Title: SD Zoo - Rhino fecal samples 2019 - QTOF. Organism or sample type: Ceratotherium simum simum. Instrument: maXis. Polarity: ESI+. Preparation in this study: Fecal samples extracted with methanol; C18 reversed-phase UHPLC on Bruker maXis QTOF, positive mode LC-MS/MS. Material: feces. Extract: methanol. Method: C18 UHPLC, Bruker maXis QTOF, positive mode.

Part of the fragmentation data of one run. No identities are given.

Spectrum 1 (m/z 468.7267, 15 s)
peak	m/z	intensité
1	212.8434	999
2	196.8688	318
3	214.8420	162
4	174.8946	149
5	271.0069	42

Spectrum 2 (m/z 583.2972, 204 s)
peak	m/z	intensité
1	583.2971	999
2	267.1587	640
3	341.1589	249
4	341.1989	147
5	339.1787	144
6	339.1451	106
7	268.1618	83
8	339.0885	82
9	525.2961	79
10	163.1495	77
11	526.2960	72
12	338.1617	65
13	353.1590	62
14	343.1712	56

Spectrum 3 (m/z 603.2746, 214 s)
peak	m/z	intensité
1	415.1684	999
2	263.0830	547
3	245.0723	380
4	227.0614	215
5	416.1722	215
6	264.0859	62
7	433.1781	49
8	417.1726	43

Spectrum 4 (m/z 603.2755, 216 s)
peak	m/z	intensité
1	415.1680	999
2	263.0829	619
3	245.0725	371
4	416.1709	237
5	227.0614	198
6	264.0852	67
7	281.0935	52
8	417.1755	48
9	433.1748	45

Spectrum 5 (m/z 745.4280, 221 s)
peak	m/z	intensité
1	745.4281	999
2	343.1240	128
3	388.0819	123
4	369.0726	116
5	311.0909	113
6	353.1019	107
7	387.0782	104
8	415.1940	102
9	415.1398	93
10	413.2142	88
11	295.0954	87
12	401.1680	84
13	441.2555	83
14	195.0650	80

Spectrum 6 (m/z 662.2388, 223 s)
peak	m/z	intensité
1	295.1000	999
2	267.1049	203
3	296.1036	193
4	313.1104	113

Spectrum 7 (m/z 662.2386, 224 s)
peak	m/z	intensité
1	295.1001	999
2	267.1050	214
3	296.1036	183
4	313.1110	102

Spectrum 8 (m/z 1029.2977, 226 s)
peak	m/z	intensité
1	699.1854	999
2	387.0821	958
3	700.1923	498
4	388.0862	265
5	369.0725	218
6	701.1896	132
7	353.1084	77
8	245.1112	68
9	375.0830	61
10	382.1533	60
11	698.2007	58
12	335.1211	57
13	309.1528	56
14	293.1545	49

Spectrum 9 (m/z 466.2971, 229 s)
peak	m/z	intensité
1	156.0784	999
2	466.2975	894
3	110.0722	639
4	451.1064	224
5	420.2884	196
6	345.1844	133
7	464.2862	128
8	157.0828	83
9	267.1232	79
10	133.0650	72
11	328.0596	69
12	152.0571	62
13	418.2723	61
14	137.0593	59

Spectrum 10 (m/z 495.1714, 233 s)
peak	m/z	intensité
1	423.1281	999
2	424.1318	326
3	413.1448	269
4	395.1342	192
5	459.1489	117
6	441.1384	93
7	414.1471	80
8	251.0736	76
9	371.1324	68
10	381.1182	64
11	425.1346	52
12	396.1357	51
13	442.1444	47
14	367.1418	46

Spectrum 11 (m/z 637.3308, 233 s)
peak	m/z	intensité
1	344.1781	999
2	637.3319	403
3	343.1707	370
4	345.1813	216
5	469.2632	165
6	512.2473	100
7	470.2678	66
8	305.1543	54
9	513.2498	41

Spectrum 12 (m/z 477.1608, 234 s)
peak	m/z	intensité
1	423.1281	999
2	424.1295	288
3	413.1422	236
4	395.1328	207
5	441.1374	95
6	251.0726	92
7	405.1160	90
8	414.1490	68
9	387.1097	67
10	425.1283	63
11	161.0611	59
12	371.1364	58
13	381.1175	57
14	377.1201	57

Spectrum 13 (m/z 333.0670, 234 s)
peak	m/z	intensité
1	257.1328	999
2	333.0676	302
3	229.1362	253
4	258.1358	151
5	212.1118	64
6	285.1307	62
7	303.1343	58
8	214.1261	55
9	243.1161	44
10	133.1046	43
11	204.1386	43
12	331.2139	42

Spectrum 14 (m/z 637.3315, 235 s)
peak	m/z	intensité
1	344.1779	999
2	637.3295	393
3	343.1701	391
4	345.1819	212
5	469.2612	203
6	512.2441	124
7	305.1515	104
8	287.1446	100
9	470.2711	85
10	333.0657	78
11	367.2161	60
12	325.2021	56
13	369.2297	51
14	346.1833	49

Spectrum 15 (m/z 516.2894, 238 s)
peak	m/z	intensité
1	516.2927	999
2	513.7829	75
3	89.0609	71
4	514.3284	68
5	221.1394	67
6	144.0785	63
7	133.0856	61
8	514.2771	58
9	513.3233	51
10	301.1213	51
11	389.2118	50
12	513.2864	49
13	110.0723	44
14	152.0594	43

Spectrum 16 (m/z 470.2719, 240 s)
peak	m/z	intensité
1	345.1859	999
2	470.2709	593
3	468.3123	264
4	156.0785	213
5	346.1894	160
6	110.0721	142
7	267.1253	94
8	166.0894	82
9	344.1730	79
10	467.2997	68
11	285.1681	54
12	126.0919	52
13	303.1802	49
14	347.1924	44

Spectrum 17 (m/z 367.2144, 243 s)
peak	m/z	intensité
1	367.2147	999
2	365.1990	73
3	351.2090	13
4	93.0728	13
5	349.2085	12
6	145.0682	11
7	348.2302	11
8	347.1863	9
9	109.0672	9
10	365.2503	9
11	181.0872	8
12	279.1588	8
13	148.0421	8
14	131.0887	8

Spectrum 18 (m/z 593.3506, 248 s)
peak	m/z	intensité
1	593.3430	999
2	468.2589	971
3	470.2749	601
4	345.1869	599
5	469.2608	371
6	133.0871	362
7	89.0613	320
8	471.2792	213
9	346.1881	200
10	367.2134	177
11	166.0914	166
12	591.3229	159
13	177.1135	142
14	126.0947	125

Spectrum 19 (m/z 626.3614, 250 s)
peak	m/z	intensité
1	626.3582	999
2	623.0414	897
3	468.2564	732
4	593.3444	583
5	344.1780	289
6	469.2600	288
7	594.3456	244
8	624.0427	203
9	367.2150	132
10	343.1721	104
11	503.2836	103
12	301.1591	91
13	541.0140	71
14	353.2387	58

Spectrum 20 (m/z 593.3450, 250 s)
peak	m/z	intensité
1	344.1787	999
2	593.3434	433
3	343.1711	410
4	345.1832	272
5	468.2567	219
6	469.2628	181
7	470.2713	178
8	346.1856	56
9	367.2148	52
10	471.2741	43

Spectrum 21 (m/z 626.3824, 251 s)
peak	m/z	intensité
1	623.0419	999
2	468.2588	620
3	593.3420	573
4	344.1784	296
5	469.2606	270
6	624.0438	246
7	133.0889	227
8	594.3466	224
9	89.0620	196
10	301.1578	140
11	541.0175	135
12	343.1729	120
13	367.2162	75
14	177.1156	71

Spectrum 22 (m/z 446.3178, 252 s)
peak	m/z	intensité
1	160.0988	999
2	142.0883	405
3	136.0628	311
4	110.0721	209
5	230.1781	179
6	404.2945	169
7	258.1733	136
8	161.1022	135
9	444.2960	135
10	156.0776	134
11	212.1676	113
12	446.3156	100
13	143.0910	93
14	260.1923	89

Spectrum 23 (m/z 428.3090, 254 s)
peak	m/z	intensité
1	118.0884	999
2	144.1051	138
3	270.2101	108
4	428.3103	81
5	119.0903	74
6	411.3279	69
7	126.0931	65
8	410.3004	64
9	186.1520	52

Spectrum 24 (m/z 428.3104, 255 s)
peak	m/z	intensité
1	118.0890	999
2	270.2131	296
3	144.1044	201
4	411.3326	145
5	428.3098	130
6	119.0915	84
7	171.1534	80
8	100.0779	80
9	126.0939	59
10	271.2130	50
11	408.2785	45

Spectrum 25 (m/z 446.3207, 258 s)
peak	m/z	intensité
1	160.1001	999
2	142.0879	381
3	260.1914	333
4	136.0637	276
5	428.3080	228
6	446.3210	193
7	161.1027	182
8	110.0727	122
9	101.0618	107
10	429.3148	102
11	118.0883	100
12	410.3026	94
13	212.1716	87
14	293.2151	82

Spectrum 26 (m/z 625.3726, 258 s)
peak	m/z	intensité
1	622.0420	999
2	623.0449	248
3	540.0185	126
4	478.0004	55

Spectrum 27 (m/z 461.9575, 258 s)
peak	m/z	intensité
1	136.0647	999
2	152.0615	527
3	460.2827	257
4	460.3209	222
5	119.0874	201
6	446.2863	172
7	251.1339	170
8	89.0617	160
9	105.0685	141
10	121.1039	138
11	107.0511	136
12	149.0631	132
13	125.0999	130
14	133.0893	130

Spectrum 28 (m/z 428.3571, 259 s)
peak	m/z	intensité
1	298.2447	999
2	411.3306	585
3	428.3575	477
4	299.2477	175
5	412.3338	146
6	114.0937	100
7	118.0888	90
8	280.2336	77
9	171.1535	77
10	143.1215	70
11	144.1054	68
12	188.1794	64
13	410.3474	58

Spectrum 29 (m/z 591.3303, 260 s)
peak	m/z	intensité
1	299.1820	999
2	300.1869	249
3	591.3306	143
4	470.2747	91
5	345.1891	61
6	423.2592	50
7	467.2476	45
8	466.2432	40

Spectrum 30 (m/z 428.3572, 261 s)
peak	m/z	intensité
1	298.2447	999
2	411.3300	501
3	428.3575	427
4	299.2469	178
5	118.0883	176
6	412.3347	150
7	280.2336	88
8	114.0935	86
9	144.1044	78
10	143.1212	56
11	188.1802	53
12	171.1525	47
13	410.3493	43

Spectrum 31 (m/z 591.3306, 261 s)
peak	m/z	intensité
1	299.1822	999
2	300.1862	282
3	591.3291	145
4	470.2725	97
5	345.1857	82
6	255.1909	79

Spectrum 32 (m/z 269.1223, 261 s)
peak	m/z	intensité
1	175.0786	999
2	133.0667	130
3	147.0824	104
4	191.0910	68
5	269.1262	63
6	121.0661	60
7	176.0837	56
8	107.0521	54
9	251.1147	53
10	162.0723	50
11	135.0831	45
12	227.1110	45
13	161.0617	43
14	129.0697	42

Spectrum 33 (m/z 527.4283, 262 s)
peak	m/z	intensité
1	527.4279	999
2	100.0780	288
3	171.1530	283
4	298.2443	233
5	509.4183	63
6	369.3209	49
7	299.2480	44
8	411.3298	41
9	287.2505	39
10	510.4151	27
11	172.1562	26
12	428.3586	24
13	485.4144	24
14	154.1260	23

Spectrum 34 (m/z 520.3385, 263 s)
peak	m/z	intensité
1	520.3379	999
2	402.2727	46
3	420.2817	37
4	133.0892	33
5	89.0614	32
6	384.2607	27
7	518.3114	20
8	177.1152	19
9	517.3090	16
10	403.2724	14
11	101.0624	14
12	102.0701	13
13	234.1164	11
14	124.0834	11

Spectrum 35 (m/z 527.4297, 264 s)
peak	m/z	intensité
1	525.4492	999
2	527.4280	893
3	171.1525	228
4	298.2433	223
5	100.0776	213
6	199.1856	135
7	114.0935	84
8	509.4182	76
9	467.3970	60
10	466.4062	54
11	133.0886	53
12	216.2107	49
13	411.3308	45
14	299.2494	42

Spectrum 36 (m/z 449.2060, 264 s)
peak	m/z	intensité
1	133.0674	999
2	145.0680	338
3	239.1116	209
4	107.0514	172
5	136.0648	156
6	171.0838	149
7	446.2848	97
8	105.0723	97
9	160.0990	95
10	265.1273	91
11	134.0726	80
12	275.1129	79
13	415.1602	74
14	319.1401	72

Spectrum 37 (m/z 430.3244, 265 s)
peak	m/z	intensité
1	118.0883	999
2	298.2451	241
3	258.1747	118
4	133.0679	115
5	217.1490	98
6	411.3290	80
7	428.3567	80
8	119.0903	71
9	412.3350	65
10	153.1298	64
11	144.1047	57
12	95.0864	50
13	135.1196	48
14	242.1794	46

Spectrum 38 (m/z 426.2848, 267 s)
peak	m/z	intensité
1	301.1978	999
2	426.2827	494
3	302.2007	240
4	300.1887	135
5	118.0885	117
6	122.0981	87
7	272.1595	87
8	126.0933	65

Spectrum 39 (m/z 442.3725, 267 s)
peak	m/z	intensité
1	298.2437	999
2	442.3728	634
3	425.3460	561
4	299.2471	202
5	426.3498	153
6	128.1093	140
7	280.2328	78
8	424.3620	67
9	202.1962	66
10	185.1679	64
11	157.1364	48

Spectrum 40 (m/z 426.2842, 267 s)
peak	m/z	intensité
1	301.1968	999
2	426.2832	428
3	302.2006	251
4	118.0887	143
5	300.1886	120
6	272.1572	103
7	122.0989	93
8	144.1045	64
9	150.0939	52
10	126.0913	50
11	303.1783	50
12	83.0862	41

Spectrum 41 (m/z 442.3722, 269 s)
peak	m/z	intensité
1	298.2437	999
2	425.3459	564
3	442.3721	552
4	299.2468	170
5	426.3489	145
6	128.1097	126
7	284.2264	100
8	280.2349	63
9	202.1958	56
10	185.1688	50
11	424.3639	50
12	157.1360	48

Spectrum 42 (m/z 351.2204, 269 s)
peak	m/z	intensité
1	351.2220	999
2	349.2059	248
3	91.0566	70
4	121.0996	63
5	95.0852	63
6	349.1667	62
7	236.1382	53
8	264.1682	52
9	109.1029	45
10	123.0847	44
11	247.1327	44
12	95.0525	42
13	164.0726	42
14	299.0913	40

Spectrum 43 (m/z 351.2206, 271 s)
peak	m/z	intensité
1	351.2197	999
2	349.2055	121
3	105.0723	90
4	133.1023	64
5	124.1171	56
6	288.2026	55
7	159.0864	50
8	145.1049	49
9	123.1176	49
10	137.0630	48
11	207.1043	48
12	139.0103	47
13	165.1279	47
14	119.0888	46

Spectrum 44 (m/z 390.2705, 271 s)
peak	m/z	intensité
1	390.2693	999
2	290.2163	251
3	272.2072	219
4	292.2327	92
5	388.2559	76
6	101.0624	42
7	105.0731	42
8	274.2196	41
9	291.2248	41
10	123.1171	39
11	107.0871	38
12	137.0518	37
13	145.1061	35
14	121.0640	34

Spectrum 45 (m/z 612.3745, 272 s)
peak	m/z	intensité
1	487.2899	999
2	612.3755	836
3	488.2922	314
4	489.2920	45

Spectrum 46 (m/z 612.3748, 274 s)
peak	m/z	intensité
1	487.2886	999
2	612.3752	845
3	488.2909	248
4	180.1047	167
5	351.2207	71
6	489.2968	64
7	351.1855	44
8	137.0603	42
9	303.1722	42

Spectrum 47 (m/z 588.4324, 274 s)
peak	m/z	intensité
1	439.3607	999
2	588.4335	605
3	534.3999	467
4	440.3637	353
5	465.2343	223
6	298.2427	217
7	464.2266	158
8	430.2867	110
9	535.3965	100
10	185.1680	79
11	142.1253	77
12	456.3864	71
13	570.4230	68
14	466.2366	63

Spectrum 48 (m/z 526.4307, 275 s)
peak	m/z	intensité
1	526.4305	999
2	199.1842	114
3	114.0929	91
4	467.3925	64
5	524.4131	51
6	216.2109	45
7	140.1461	37
8	331.0900	32
9	200.1873	19
10	523.3512	14
11	524.3724	14
12	86.0982	13
13	480.3412	12
14	468.3929	12

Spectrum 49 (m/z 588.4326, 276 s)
peak	m/z	intensité
1	439.3597	999
2	465.2348	742
3	534.3988	502
4	440.3631	497
5	464.2257	486
6	588.4301	435
7	466.2383	346
8	450.2113	275
9	298.2418	228
10	185.1688	176
11	535.4027	155
12	259.1462	142
13	389.1473	119
14	430.2878	113

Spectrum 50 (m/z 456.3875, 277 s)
peak	m/z	intensité
1	298.2431	999
2	456.3875	680
3	439.3615	565
4	299.2469	194
5	440.3640	175
6	142.1251	152
7	216.2115	68
8	280.2326	63
9	438.3789	52
10	171.1535	50
11	369.3170	43
12	199.1840	41

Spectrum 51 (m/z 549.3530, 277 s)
peak	m/z	intensité
1	300.1886	999
2	299.1810	505
3	549.3524	321
4	301.1916	213
5	425.2733	201
6	424.2670	131
7	426.2782	67

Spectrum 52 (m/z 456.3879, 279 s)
peak	m/z	intensité
1	298.2431	999
2	456.3882	601
3	439.3619	536
4	299.2466	185
5	440.3653	165
6	142.1252	161
7	280.2312	63
8	171.1521	57
9	216.2104	52
10	438.3798	49
11	369.3173	48

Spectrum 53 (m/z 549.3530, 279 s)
peak	m/z	intensité
1	300.1881	999
2	299.1803	386
3	549.3531	300
4	301.1920	226
5	425.2743	206
6	424.2653	140
7	426.2802	87

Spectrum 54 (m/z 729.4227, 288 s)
peak	m/z	intensité
1	499.2668	999
2	305.1327	473
3	500.2700	288
4	287.1223	172
5	269.1109	110
6	306.1356	68
7	501.2711	59
8	323.1432	48
9	517.2786	45

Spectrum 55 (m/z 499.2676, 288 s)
peak	m/z	intensité
1	305.1326	999
2	287.1221	666
3	269.1108	402
4	306.1367	135
5	499.2684	123
6	323.1427	82
7	270.1151	74
8	288.1266	67
9	251.1000	48

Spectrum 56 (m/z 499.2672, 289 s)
peak	m/z	intensité
1	305.1342	999
2	287.1221	650
3	269.1104	394
4	386.2774	135
5	323.1429	129
6	306.1383	89
7	288.1262	87
8	497.2866	85
9	368.2666	82
10	404.2839	76
11	270.1147	74
12	123.0450	71
13	267.1251	69
14	147.1189	68

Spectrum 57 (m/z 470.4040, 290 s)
peak	m/z	intensité
1	298.2438	999
2	470.4041	639
3	453.3774	584
4	299.2468	200
5	156.1412	188
6	454.3800	183
7	280.2325	78
8	230.2280	71
9	185.1693	59
10	369.3167	48

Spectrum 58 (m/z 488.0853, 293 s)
peak	m/z	intensité
1	187.9873	999
2	470.0747	339
3	169.9765	277
4	471.0768	104
5	188.9897	100
6	189.9829	72
7	283.0946	72
8	341.0843	67
9	472.0706	65
10	105.0719	62
11	141.9805	56
12	339.9959	49
13	452.0641	41

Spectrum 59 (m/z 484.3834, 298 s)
peak	m/z	intensité
1	244.2067	999
2	114.0935	512
3	100.0778	422
4	226.1954	419
5	171.1515	321
6	425.3437	319
7	411.3296	217
8	245.2107	165
9	227.1964	117
10	187.9880	108
11	128.1101	103
12	420.3637	100
13	133.1037	78
14	378.3407	78

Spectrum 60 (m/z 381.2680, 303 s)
peak	m/z	intensité
1	381.2694	999
2	379.2542	122
3	169.1068	76
4	145.1055	72
5	161.1370	71
6	143.0880	68
7	123.0440	67
8	183.1216	63
9	179.0920	62
10	159.0848	53
11	135.0805	51
12	157.1052	51
13	123.1183	50
14	153.0705	50
